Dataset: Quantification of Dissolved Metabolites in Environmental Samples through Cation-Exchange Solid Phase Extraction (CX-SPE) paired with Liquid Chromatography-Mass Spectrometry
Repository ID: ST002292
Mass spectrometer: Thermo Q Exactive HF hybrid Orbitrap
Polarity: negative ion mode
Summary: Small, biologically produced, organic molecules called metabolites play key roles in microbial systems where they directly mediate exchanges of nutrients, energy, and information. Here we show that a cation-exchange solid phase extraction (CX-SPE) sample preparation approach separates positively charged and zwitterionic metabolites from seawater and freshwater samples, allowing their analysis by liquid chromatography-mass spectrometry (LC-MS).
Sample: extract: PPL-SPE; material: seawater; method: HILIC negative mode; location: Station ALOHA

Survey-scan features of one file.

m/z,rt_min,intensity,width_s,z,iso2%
193.073,1.99,5.3e4,9,-,-
199.025,2.00,7.6e4,6,-,-
222.890,2.04,1.3e5,7,-,-
293.115,2.04,6.1e4,7,-,-
283.156,2.04,5.7e4,10,-,-
176.900,2.05,1.8e5,6,-,-
146.024,2.05,1.1e5,16,-,-
137.096,2.05,6.8e4,16,-,-
228.096,2.05,4.3e4,6,-,-
135.081,2.05,4.1e4,7,-,-
237.135,2.07,2.1e5,7,-,-
131.071,2.07,1.9e5,6,-,-
513.331,2.07,1.7e5,15,-,-
133.065,2.07,8.5e4,36,-,-
152.071,2.07,7.8e4,39,-,-
242.068,2.07,6.1e4,5,-,-
83.049,2.07,5.3e4,11,-,-
107.049,2.07,5.1e4,8,-,-
193.050,2.07,4.8e4,10,-,-
214.145,2.08,2.6e5,6,-,-
163.040,2.08,1.7e5,5,-,-
246.944,2.08,9.9e4,9,-,-
333.926,2.08,9.7e4,5,-,-
196.025,2.08,8.8e4,33,-,-
216.933,2.08,8.3e4,8,-,-
214.935,2.08,7.1e4,8,-,-
265.148,2.08,5.9e4,7,-,-
95.975,2.08,5.8e4,8,-,-
108.044,2.10,1.0e5,19,-,-
152.035,2.11,2.7e5,7,-,-
135.044,2.11,1.7e5,6,-,-
184.991,2.11,1.2e5,6,-,-
244.946,2.11,1.1e5,10,-,-
94.040,2.11,7.8e4,8,-,-
125.024,2.11,7.0e4,8,-,-
95.060,2.11,6.4e4,6,-,-
138.030,2.11,5.4e4,16,-,-
147.044,2.11,5.0e4,10,-,-
193.108,2.13,1.1e5,6,-,-
61.017,2.14,2.4e5,9,-,-
173.045,2.14,2.0e5,16,-,-
105.055,2.14,8.5e4,5,-,-
128.034,2.14,7.5e4,34,-,-
61.998,2.14,7.4e4,12,-,-
149.024,2.16,1.7e5,8,-,-
61.018,2.16,1.6e5,8,-,-
221.103,2.16,1.5e5,6,-,-
137.024,2.16,6.3e4,4,-,-
141.019,2.16,5.7e4,4,-,-
191.057,2.16,4.8e4,5,-,-
217.108,2.17,2.4e5,8,-,-
151.092,2.17,2.0e5,8,-,-
172.097,2.17,1.4e5,5,-,-
216.089,2.17,1.2e5,20,-,-
135.056,2.17,1.2e5,9,-,-
104.024,2.17,1.0e5,21,-,-
139.051,2.17,8.5e4,7,-,-
110.043,2.17,7.6e4,21,-,-
188.058,2.17,6.2e4,6,-,-
272.873,2.19,1.5e5,6,-,-
210.078,2.19,1.3e5,18,-,-
110.024,2.19,1.2e5,56,-,-
158.047,2.19,1.1e5,10,-,-
276.868,2.19,1.0e5,5,-,-
115.029,2.19,1.0e5,7,-,-
205.051,2.19,8.4e4,36,-,-
158.072,2.19,8.2e4,7,-,-
174.108,2.19,7.5e4,4,-,-
182.082,2.19,7.3e4,8,-,-
193.098,2.19,7.0e4,5,-,-
193.050,2.19,4.9e4,4,-,-
261.137,2.21,1.9e5,6,-,-
164.951,2.22,2.4e5,4,-,-
74.990,2.22,2.2e5,4,-,-
151.039,2.22,1.9e5,8,-,-
128.974,2.22,1.8e5,6,-,-
257.140,2.22,1.7e5,6,-,-
166.948,2.22,1.5e5,4,-,-
141.091,2.22,1.5e5,5,-,-
167.071,2.22,1.5e5,7,-,-
245.103,2.22,1.3e5,8,-,-
154.050,2.22,1.2e5,7,-,-
343.141,2.22,1.1e5,11,-,-
285.062,2.22,8.3e4,9,-,-
331.105,2.22,7.1e4,5,-,-
351.146,2.24,2.7e5,50,-,-
183.066,2.24,2.7e5,9,-,-
309.099,2.24,2.7e5,14,-,-
365.125,2.24,2.6e5,50,-,-
353.125,2.24,2.6e5,33,-,-
201.113,2.24,2.6e5,5,-,-
283.083,2.24,2.4e5,14,-,-
281.104,2.24,2.4e5,43,-,-
138.019,2.24,2.3e5,5,-,-
259.083,2.24,2.3e5,8,-,-
285.183,2.24,2.3e5,4,-,-
325.094,2.24,2.3e5,8,-,-
267.088,2.24,2.2e5,7,-,-
365.161,2.24,2.2e5,50,-,-
307.131,2.24,2.2e5,8,-,-
293.115,2.24,2.1e5,7,-,-
341.125,2.24,2.0e5,8,-,-
253.072,2.24,2.0e5,7,-,-
271.083,2.24,2.0e5,9,-,-
229.108,2.24,2.0e5,13,-,-
267.124,2.24,1.9e5,11,-,-
295.083,2.24,1.9e5,10,-,-
169.050,2.24,1.8e5,8,-,-
355.141,2.24,1.8e5,9,-,-
313.094,2.24,1.8e5,8,-,-
311.151,2.24,1.7e5,10,-,-
94.029,2.24,1.7e5,12,-,-
305.115,2.24,1.7e5,8,-,-
395.136,2.24,1.6e5,6,-,-
213.040,2.24,1.6e5,13,-,-
363.109,2.24,1.5e5,9,-,-
315.110,2.24,1.5e5,8,-,-
321.099,2.24,1.5e5,13,-,-
287.114,2.24,1.5e5,8,-,-
285.135,2.24,1.4e5,7,-,-
141.055,2.24,1.4e5,12,-,-
138.055,2.24,1.3e5,7,-,-
383.136,2.24,1.3e5,7,-,-
395.172,2.24,1.2e5,17,-,-
367.104,2.24,1.2e5,9,-,-
407.135,2.24,1.2e5,18,-,-
228.088,2.24,1.2e5,11,-,-
181.050,2.24,1.2e5,8,-,-
324.109,2.24,1.2e5,9,-,-
251.105,2.24,1.1e5,8,-,-
201.040,2.24,1.1e5,6,-,-
203.093,2.24,1.1e5,10,-,-
294.099,2.24,1.1e5,9,-,-
299.151,2.24,1.0e5,7,-,-
317.125,2.24,1.0e5,8,-,-
252.088,2.24,1.0e5,10,-,-
197.045,2.24,1.0e5,9,-,-
367.177,2.24,1.0e5,12,-,-
341.161,2.24,1.0e5,8,-,-
322.094,2.24,9.9e4,7,-,-
336.110,2.24,9.7e4,9,-,-
315.146,2.24,9.6e4,9,-,-
355.104,2.24,9.4e4,11,-,-
109.029,2.24,9.4e4,18,-,-
341.089,2.24,9.3e4,9,-,-
379.104,2.24,9.1e4,9,-,-
222.077,2.24,9.0e4,6,-,-
279.136,2.24,8.8e4,18,-,-
281.067,2.24,8.6e4,15,-,-
333.110,2.24,8.1e4,7,-,-
83.049,2.24,8.0e4,6,-,-
437.146,2.24,7.9e4,10,-,-
323.078,2.24,7.9e4,19,-,-
168.066,2.24,7.9e4,6,-,-
238.072,2.24,7.8e4,8,-,-
275.114,2.24,7.8e4,5,-,-
232.084,2.24,7.8e4,6,-,-
325.167,2.24,7.6e4,31,-,-
329.089,2.24,7.6e4,4,-,-
255.052,2.24,7.5e4,20,-,-
249.089,2.24,7.4e4,8,-,-
351.182,2.24,7.4e4,8,-,-
349.094,2.24,7.3e4,7,-,-
223.073,2.24,7.3e4,7,-,-
270.099,2.24,7.2e4,7,-,-
253.120,2.24,7.0e4,8,-,-
167.034,2.24,7.0e4,4,-,-
405.120,2.24,6.9e4,9,-,-
99.008,2.24,6.6e4,25,-,-
385.152,2.24,6.5e4,19,-,-
145.086,2.24,6.5e4,22,-,-
207.066,2.24,6.5e4,16,-,-
265.072,2.24,6.3e4,26,-,-
249.077,2.24,6.1e4,7,-,-
321.147,2.24,5.7e4,6,-,-
283.119,2.25,2.7e5,6,-,-
313.130,2.25,2.7e5,8,-,-
201.077,2.25,2.7e5,16,-,-
297.135,2.25,2.6e5,9,-,-
271.119,2.25,2.6e5,6,-,-
217.072,2.25,2.6e5,5,-,-
239.093,2.25,2.5e5,9,-,-
255.124,2.25,2.4e5,5,-,-
299.114,2.25,2.4e5,8,-,-
253.109,2.25,2.4e5,9,-,-
339.146,2.25,2.4e5,9,-,-
209.045,2.25,2.4e5,3,-,-
197.082,2.25,2.4e5,35,-,-
226.109,2.25,2.3e5,5,-,-
308.115,2.25,2.3e5,5,-,-
185.045,2.25,2.2e5,9,-,-
327.110,2.25,2.1e5,8,-,-
353.162,2.25,2.0e5,10,-,-
381.156,2.25,2.0e5,8,-,-
211.061,2.25,2.0e5,8,-,-
125.060,2.25,2.0e5,15,-,-
187.097,2.25,1.9e5,8,-,-
257.067,2.25,1.8e5,8,-,-
273.099,2.25,1.8e5,6,-,-
231.088,2.25,1.8e5,5,-,-
351.110,2.25,1.8e5,50,-,-
111.044,2.25,1.6e5,6,-,-
245.067,2.25,1.6e5,10,-,-
321.110,2.25,1.6e5,5,-,-
295.131,2.25,1.6e5,5,-,-
329.125,2.25,1.5e5,6,-,-
327.146,2.25,1.5e5,9,-,-
289.120,2.25,1.5e5,12,-,-
299.078,2.25,1.5e5,8,-,-
337.094,2.25,1.5e5,10,-,-
269.067,2.25,1.4e5,9,-,-
369.120,2.25,1.4e5,11,-,-
282.099,2.25,1.4e5,8,-,-
251.093,2.25,1.3e5,6,-,-
335.126,2.25,1.3e5,6,-,-
301.094,2.25,1.3e5,8,-,-
311.078,2.25,1.3e5,8,-,-
379.177,2.25,1.3e5,11,-,-
240.088,2.25,1.3e5,8,-,-
309.110,2.25,1.3e5,7,-,-
140.071,2.25,1.3e5,17,-,-
233.103,2.25,1.3e5,5,-,-
296.115,2.25,1.3e5,5,-,-
155.035,2.25,1.2e5,9,-,-
397.151,2.25,1.2e5,8,-,-
123.044,2.25,1.2e5,8,-,-
239.056,2.25,1.2e5,12,-,-
254.104,2.25,1.2e5,8,-,-
268.083,2.25,1.2e5,6,-,-
224.093,2.25,1.2e5,10,-,-
291.136,2.25,1.2e5,10,-,-
237.077,2.25,1.2e5,9,-,-
97.028,2.25,1.1e5,25,-,-
139.039,2.25,1.1e5,7,-,-
307.095,2.25,1.1e5,6,-,-
310.094,2.25,1.1e5,7,-,-
280.083,2.25,1.1e5,7,-,-
111.008,2.25,1.1e5,9,-,-
407.172,2.25,1.1e5,10,-,-
265.120,2.25,1.1e5,7,-,-
393.120,2.25,1.1e5,49,-,-
309.146,2.25,1.1e5,7,-,-
273.135,2.25,1.1e5,11,-,-
259.119,2.25,1.0e5,9,-,-
319.131,2.25,1.0e5,8,-,-
322.130,2.25,1.0e5,6,-,-
277.120,2.25,1.0e5,11,-,-
289.130,2.25,1.0e5,4,-,-
301.130,2.25,1.0e5,17,-,-
171.029,2.25,1.0e5,7,-,-
97.065,2.25,9.9e4,8,-,-
226.072,2.25,9.8e4,9,-,-
279.099,2.25,9.8e4,9,-,-
203.056,2.25,9.6e4,6,-,-
295.094,2.25,9.5e4,10,-,-
263.104,2.25,9.5e4,8,-,-
242.104,2.25,9.4e4,17,-,-
266.104,2.25,9.3e4,18,-,-
182.046,2.25,9.2e4,19,-,-
357.120,2.25,9.2e4,12,-,-
351.121,2.25,9.1e4,7,-,-
269.140,2.25,9.1e4,15,-,-
125.024,2.25,9.0e4,6,-,-
113.060,2.25,9.0e4,13,-,-
311.126,2.25,8.7e4,5,-,-
231.051,2.25,8.5e4,8,-,-
421.151,2.25,8.5e4,51,-,-
278.104,2.25,8.4e4,8,-,-
247.119,2.25,8.4e4,7,-,-
423.167,2.25,8.0e4,17,-,-
268.120,2.25,7.9e4,15,-,-
275.078,2.25,7.7e4,6,-,-
280.120,2.25,7.5e4,34,-,-
343.104,2.25,7.5e4,15,-,-
307.083,2.25,7.5e4,7,-,-
264.088,2.25,7.4e4,9,-,-
353.089,2.25,7.3e4,27,-,-
242.067,2.25,7.1e4,7,-,-
223.061,2.25,7.1e4,21,-,-
292.120,2.25,7.0e4,7,-,-
269.115,2.25,7.0e4,10,-,-
289.094,2.25,6.9e4,8,-,-
255.100,2.25,6.9e4,16,-,-
363.121,2.25,6.1e4,5,-,-
419.172,2.25,5.9e4,9,-,-
323.126,2.27,1.8e5,8,-,-
393.157,2.27,1.7e5,11,-,-
143.034,2.27,1.6e5,13,-,-
381.120,2.27,1.5e5,10,-,-
369.156,2.27,1.4e5,10,-,-
409.151,2.27,1.4e5,8,-,-
117.055,2.27,1.4e5,8,-,-
281.115,2.27,1.3e5,7,-,-
313.177,2.27,1.3e5,5,-,-
411.167,2.27,1.2e5,8,-,-
339.121,2.27,1.2e5,5,-,-
383.172,2.27,9.7e4,14,-,-
310.130,2.27,9.5e4,12,-,-
337.105,2.27,9.4e4,9,-,-
204.089,2.27,9.1e4,32,-,-
325.105,2.27,9.0e4,4,-,-
435.167,2.27,8.8e4,5,-,-
399.167,2.27,8.6e4,6,-,-
267.099,2.27,8.4e4,9,-,-
112.039,2.27,8.4e4,32,-,-
297.110,2.27,8.2e4,4,-,-
291.099,2.27,8.2e4,11,-,-
325.141,2.27,7.8e4,5,-,-
99.044,2.27,7.5e4,15,-,-
287.079,2.27,7.5e4,4,-,-
303.109,2.27,7.3e4,16,-,-
312.110,2.27,5.3e4,7,-,-
102.055,2.31,1.3e5,67,-,-
167.053,2.31,1.2e5,13,-,-
227.104,2.31,8.5e4,6,-,-
108.019,2.33,1.6e5,5,-,-
69.008,2.33,1.1e5,6,-,-
227.321,2.33,5.3e4,51,-,-
156.066,2.35,9.1e4,29,-,-
117.019,2.35,6.2e4,25,-,-
167.053,2.38,1.2e5,9,-,-
212.019,2.38,5.3e4,4,-,-
166.014,2.38,4.2e4,21,-,-
254.889,2.39,4.8e4,5,-,-
296.841,2.39,4.7e4,7,-,-
436.166,2.39,4.1e4,5,-,-
265.157,2.39,3.7e4,7,-,-
298.839,2.41,8.3e4,13,-,-
119.034,2.41,6.5e4,15,-,-
176.057,2.41,5.5e4,21,-,-
210.004,2.41,4.6e4,6,-,-
134.894,2.41,4.5e4,25,-,-
136.991,2.43,5.8e4,18,-,-
300.837,2.43,5.8e4,9,-,-
194.906,2.43,5.0e4,107,-,-
231.124,2.47,3.9e4,8,-,-
61.018,2.49,1.1e5,13,-,-
149.083,2.49,6.3e4,23,-,-
170.975,2.49,5.6e4,4,-,-
166.957,2.49,4.2e4,12,-,-
154.061,2.49,4.2e4,23,-,-
144.969,2.50,5.5e4,15,-,-
190.917,2.52,1.3e5,17,-,-
188.919,2.52,1.2e5,15,-,-
196.065,2.52,9.6e4,90,-,-
191.094,2.52,9.1e4,10,-,-
133.059,2.52,9.1e4,17,-,-
94.040,2.52,6.9e4,17,-,-
229.084,2.52,6.9e4,4,-,-
300.902,2.52,6.4e4,8,-,-
109.051,2.52,6.3e4,20,-,-
146.054,2.52,5.9e4,11,-,-
66.017,2.52,5.5e4,7,-,-
119.048,2.52,5.1e4,7,-,-
76.003,2.52,5.1e4,11,-,-
223.073,2.52,4.7e4,27,-,-
115.014,2.52,4.5e4,7,-,-
266.116,2.52,4.3e4,8,-,-
159.030,2.52,3.8e4,12,-,-
108.019,2.53,1.4e5,15,-,-
161.046,2.53,1.2e5,13,-,-
127.050,2.53,8.0e4,16,-,-
179.057,2.53,6.9e4,8,-,-
178.062,2.53,5.2e4,35,-,-
135.019,2.53,4.4e4,18,-,-
219.088,2.53,4.3e4,22,-,-
187.073,2.53,4.1e4,11,-,-
144.975,2.53,3.9e4,25,-,-
125.071,2.53,3.8e4,20,-,-
160.062,2.55,8.1e4,20,-,-
170.046,2.55,5.0e4,15,-,-
218.105,2.55,4.1e4,10,-,-
155.071,2.57,3.8e4,11,-,-
228.070,2.58,4.0e4,21,-,-
154.998,2.60,1.2e5,7,-,-
134.046,2.60,3.9e4,14,-,-
158.035,2.60,3.9e4,19,-,-
93.028,2.60,3.9e4,4,-,-
233.103,2.60,3.9e4,15,-,-
164.035,2.61,5.9e4,27,-,-
267.088,2.61,3.9e4,9,-,-
137.035,2.63,1.9e5,9,-,-
61.027,2.63,8.1e4,8,-,-
116.959,2.63,4.6e4,16,-,-
172.051,2.63,3.9e4,10,-,-
281.249,2.64,5.7e4,74,-,-
129.018,2.64,5.5e4,11,-,-
121.059,2.64,4.2e4,16,-,-
295.131,2.64,3.8e4,13,-,-
61.017,2.66,1.9e5,14,-,-
207.088,2.66,1.7e5,18,-,-
172.842,2.66,5.8e4,23,-,-
167.053,2.67,1.2e5,18,-,-
218.831,2.67,4.3e4,16,-,-
129.030,2.69,5.0e4,57,-,-
216.833,2.69,4.9e4,24,-,-
124.991,2.71,2.3e5,15,-,-
147.019,2.71,5.2e4,21,-,-
137.035,2.75,2.6e5,8,-,-
84.019,2.75,1.0e5,6,-,-
